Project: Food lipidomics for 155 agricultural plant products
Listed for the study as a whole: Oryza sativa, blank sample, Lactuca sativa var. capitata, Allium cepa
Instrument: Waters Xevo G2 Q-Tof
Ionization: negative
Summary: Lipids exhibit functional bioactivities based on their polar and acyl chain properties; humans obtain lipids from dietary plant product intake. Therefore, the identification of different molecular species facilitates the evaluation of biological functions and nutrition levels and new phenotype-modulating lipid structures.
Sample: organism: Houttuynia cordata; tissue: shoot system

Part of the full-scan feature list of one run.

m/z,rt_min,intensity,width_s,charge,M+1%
255.8216,13.93,6.7e2,2,-,-
278.7376,13.93,3.0e2,2,-,-
160.8459,13.94,3.2e2,3,-,-
141.8671,13.94,2.9e2,4,-,-
106.0421,13.95,2.6e2,2,-,-
162.8366,13.95,3.3e2,4,-,-
276.7436,13.95,2.3e2,2,-,-
137.0085,13.95,2.1e2,2,-,-
134.8649,13.96,5.5e2,1,-,-
199.8069,13.96,2.4e2,3,-,-
162.8428,13.96,3.3e2,3,-,-
133.0143,13.97,3.9e2,2,-,-
178.9788,13.97,2.4e2,2,-,-
257.8214,13.97,3.0e2,2,-,-
197.8094,13.98,5.5e2,2,-,-
276.7387,13.98,3.6e2,2,-,-
199.8103,13.98,3.2e2,3,-,-
160.8435,13.98,5.2e2,3,-,-
320.7166,13.98,4.4e2,2,-,-
182.9212,13.98,3.2e2,4,-,-
341.0543,13.98,1.8e2,4,-,-
322.7134,13.98,4.5e2,6,-,-
148.0488,13.99,3.1e2,3,-,-
136.0520,13.99,2.9e2,1,-,-
180.9269,13.99,6.2e2,2,-,-
119.0270,13.99,3.4e2,1,-,-
132.8677,14.00,7.6e2,6,-,-
320.7208,14.00,5.7e2,2,-,-
136.8644,14.00,2.7e2,4,-,-
134.0368,14.00,2.5e2,7,-,-
210.9489,14.00,2.6e2,6,-,-
144.8777,14.01,3.8e2,2,-,-
121.0417,14.03,2.4e2,4,-,-
191.0216,14.03,7.7e2,6,-,-
197.8113,14.03,5.3e2,5,-,-
160.8401,14.03,4.3e2,3,-,-
148.0548,14.03,3.0e2,2,-,-
134.8695,14.04,5.2e2,2,-,-
144.8809,14.04,3.3e2,2,-,-
107.0270,14.04,2.5e2,3,-,-
160.8431,14.04,2.4e2,3,-,-
318.7151,14.05,3.4e2,2,-,-
178.9794,14.05,3.1e2,4,-,-
318.7281,14.05,1.5e2,1,-,-
189.8543,14.05,2.8e2,5,-,-
276.7354,14.05,1.5e2,3,-,-
162.8395,14.06,7.6e2,2,-,-
111.0088,14.06,4.2e2,3,-,-
141.8708,14.06,3.1e2,2,-,-
116.0268,14.06,1.8e2,2,-,-
221.8437,14.06,5.6e2,4,-,-
123.0579,14.06,4.0e2,2,-,-
102.9456,14.07,2.6e2,2,-,-
119.0229,14.08,2.8e2,2,-,-
324.7129,14.08,2.8e2,6,-,-
255.8230,14.09,5.0e2,3,-,-
132.8681,14.09,6.0e2,3,-,-
195.8170,14.09,3.4e2,3,-,-
115.0067,14.09,2.7e2,3,-,-
109.0385,14.10,6.0e2,3,-,-
206.9703,14.10,3.3e2,3,-,-
322.7221,14.10,9.0e2,2,-,-
136.8615,14.11,2.6e2,4,-,-
146.9398,14.11,1.7e2,2,-,-
109.0432,14.11,4.8e2,3,-,-
130.0375,14.12,2.7e2,4,-,-
256.9531,14.13,2.2e2,2,-,-
276.7437,14.13,1.8e2,7,-,-
257.8225,14.13,3.3e2,3,-,-
111.0092,14.13,3.4e2,4,-,-
278.7391,14.13,3.3e2,2,-,-
341.0473,14.14,1.9e2,3,-,-
121.0396,14.14,1.7e2,3,-,-
122.0337,14.14,3.3e2,2,-,-
133.0150,14.14,2.5e2,5,-,-
221.8412,14.15,6.5e2,7,-,-
141.8676,14.16,3.0e2,2,-,-
180.9200,14.16,2.6e2,2,-,-
182.9215,14.16,2.3e2,2,-,-
279.9110,14.16,1.7e2,3,-,-
195.8114,14.17,5.0e2,5,-,-
320.7188,14.17,4.7e2,3,-,-
430.6358,14.17,2.8e2,1,-,-
324.7231,14.17,2.0e2,2,-,-
107.0274,14.17,3.9e2,2,-,-
199.8064,14.17,3.2e2,9,-,-
115.0000,14.18,1.9e2,2,-,-
130.0435,14.18,3.5e2,3,-,-
133.0192,14.19,4.0e2,5,-,-
142.8826,14.19,2.7e2,5,-,-
137.0144,14.19,1.6e2,2,-,-
134.0369,14.20,2.2e2,2,-,-
187.8608,14.20,4.3e2,3,-,-
142.8874,14.20,2.1e2,2,-,-
109.0396,14.20,5.6e2,5,-,-
207.9147,14.20,1.7e2,2,-,-
180.9221,14.21,2.5e2,2,-,-
123.0554,14.21,2.5e2,2,-,-
257.8252,14.21,2.3e2,2,-,-
134.8639,14.22,3.5e2,2,-,-
210.9526,14.22,3.1e2,2,-,-
195.8092,14.22,7.3e2,1,-,-
133.0171,14.22,5.4e2,2,-,-
210.9474,14.22,4.0e2,4,-,-
180.9162,14.22,2.1e2,2,-,-
320.7178,14.23,4.9e2,2,-,-
144.8835,14.23,3.2e2,3,-,-
143.8651,14.23,5.2e2,1,-,-
100.9322,14.23,2.9e2,2,-,-
322.7169,14.24,5.5e2,3,-,-
206.9733,14.24,2.4e2,4,-,-
263.8890,14.24,1.8e2,2,-,-
132.8684,14.24,4.4e2,3,-,-
160.8420,14.24,3.3e2,3,-,-
115.0076,14.24,2.5e2,3,-,-
178.9795,14.25,2.5e2,3,-,-
278.7384,14.25,2.2e2,5,-,-
109.0417,14.25,5.3e2,4,-,-
107.0271,14.26,2.9e2,2,-,-
199.8038,14.26,4.6e2,2,-,-
160.8401,14.26,3.7e2,2,-,-
168.8866,14.26,1.6e2,3,-,-
187.8584,14.27,2.9e2,2,-,-
137.0090,14.27,2.3e2,2,-,-
195.8110,14.27,4.2e2,6,-,-
144.8780,14.27,1.9e2,3,-,-
155.9513,14.27,1.6e2,2,-,-
191.0225,14.28,8.7e2,10,-,-
261.8936,14.28,1.8e2,2,-,-
136.8632,14.28,1.6e2,2,-,-
197.8088,14.29,5.5e2,5,-,-
162.8406,14.29,4.2e2,3,-,-
141.8706,14.29,2.4e2,2,-,-
111.0085,14.29,3.4e2,2,-,-
276.7426,14.29,2.4e2,7,-,-
122.0339,14.29,2.2e2,2,-,-
257.8202,14.30,3.8e2,3,-,-
189.8605,14.30,3.4e2,2,-,-
110.0413,14.30,1.6e2,3,-,-
144.8813,14.30,5.4e2,3,-,-
322.7117,14.30,5.1e2,2,-,-
134.0353,14.31,2.0e2,2,-,-
297.8718,14.32,2.2e2,2,-,-
141.8659,14.32,1.5e2,3,-,-
134.8654,14.33,5.0e2,11,-,-
121.0366,14.33,3.0e2,2,-,-
199.8019,14.33,1.9e2,2,-,-
221.8445,14.33,5.8e2,5,-,-
303.9392,14.33,1.7e2,2,-,-
322.7166,14.34,4.5e2,2,-,-
123.0604,14.34,2.1e2,2,-,-
107.0241,14.35,6.5e2,1,-,-
168.8884,14.35,2.4e2,2,-,-
297.8623,14.35,1.6e2,2,-,-
111.0084,14.35,3.4e2,2,-,-
320.7171,14.36,5.0e2,1,-,-
162.8387,14.36,4.6e2,2,-,-
220.8480,14.36,2.7e2,3,-,-
324.7196,14.36,2.5e2,7,-,-
187.8603,14.36,1.9e2,2,-,-
182.8387,14.36,1.8e2,3,-,-
219.8473,14.36,9.2e2,2,-,-
189.8562,14.37,2.2e2,2,-,-
148.0521,14.38,3.5e2,2,-,-
164.8360,14.38,2.6e2,2,-,-
180.9216,14.38,5.0e2,3,-,-
255.8234,14.38,3.7e2,3,-,-
133.0148,14.38,3.7e2,2,-,-
141.8691,14.38,2.9e2,2,-,-
322.7149,14.38,4.7e2,2,-,-
137.0059,14.38,3.7e2,2,-,-
303.9422,14.38,1.7e2,1,-,-
134.0330,14.40,1.6e2,2,-,-
320.7210,14.41,3.6e2,1,-,-
221.8433,14.41,4.5e2,3,-,-
107.0237,14.41,3.7e2,1,-,-
255.8201,14.42,2.9e2,1,-,-
341.0525,14.42,2.6e2,5,-,-
134.0378,14.42,2.5e2,3,-,-
279.9052,14.42,3.2e2,2,-,-
160.8407,14.43,4.2e2,2,-,-
257.8220,14.43,3.2e2,2,-,-
199.8039,14.44,2.5e2,2,-,-
191.0192,14.44,6.3e2,4,-,-
195.8134,14.44,5.9e2,4,-,-
178.9801,14.44,4.5e2,5,-,-
169.8804,14.44,2.8e2,2,-,-
120.0576,14.44,2.1e2,4,-,-
144.8808,14.45,3.8e2,3,-,-
121.0380,14.45,2.0e2,3,-,-
142.8827,14.46,3.0e2,2,-,-
180.9220,14.46,2.1e2,2,-,-
123.0551,14.46,3.4e2,1,-,-
109.0413,14.47,7.8e2,8,-,-
106.0402,14.47,1.9e2,1,-,-
255.8214,14.48,2.6e2,1,-,-
